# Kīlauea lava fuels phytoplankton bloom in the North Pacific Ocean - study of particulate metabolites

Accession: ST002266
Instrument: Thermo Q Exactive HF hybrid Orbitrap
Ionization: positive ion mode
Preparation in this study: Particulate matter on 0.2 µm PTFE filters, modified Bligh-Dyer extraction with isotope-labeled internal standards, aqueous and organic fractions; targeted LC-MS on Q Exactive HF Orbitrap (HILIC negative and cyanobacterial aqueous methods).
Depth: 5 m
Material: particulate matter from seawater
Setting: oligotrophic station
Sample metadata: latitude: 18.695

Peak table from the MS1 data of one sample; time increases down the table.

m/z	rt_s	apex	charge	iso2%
177.0508	59	6.9e4	-	-
186.1488	59	6.4e4	-	-
220.9344	59	6.0e4	-	-
202.9971	59	6.6e5	-	-
143.0679	59	5.7e5	-	-
174.1237	59	9.5e4	-	-
379.1477	59	8.0e4	-	-
185.9419	59	7.5e4	-	-
193.0655	59	6.6e4	-	-
127.1119	59	5.6e4	-	-
120.0810	59	4.9e4	-	-
167.0678	59	4.9e4	-	-
219.9291	60	6.3e4	-	-
196.1333	60	5.9e4	-	-
194.1393	60	5.8e4	-	-
217.1546	60	2.5e5	-	-
180.5747	60	9.0e4	-	-
204.9570	60	7.9e4	-	-
122.0966	60	6.8e4	-	-
226.9514	60	5.0e4	-	-
200.0075	60	4.8e4	-	-
174.9534	60	3.0e5	-	-
332.9550	60	1.4e5	-	-
110.5220	60	1.3e5	-	-
261.1445	60	9.7e4	-	-
155.9930	60	8.4e4	-	-
95.5460	60	8.0e4	-	-
310.8625	60	6.2e4	-	-
152.9831	60	6.0e4	-	-
338.8566	60	5.9e4	-	-
122.0369	60	5.2e4	-	-
151.1117	60	4.1e4	-	-
186.1125	61	3.9e5	-	-
257.9771	61	6.8e4	-	-
249.9456	61	6.2e4	-	-
338.1823	61	5.6e4	-	-
213.1461	61	5.3e4	-	-
154.9802	61	4.9e4	-	-
238.8531	61	4.9e4	-	-
285.1445	61	5.6e5	2	-
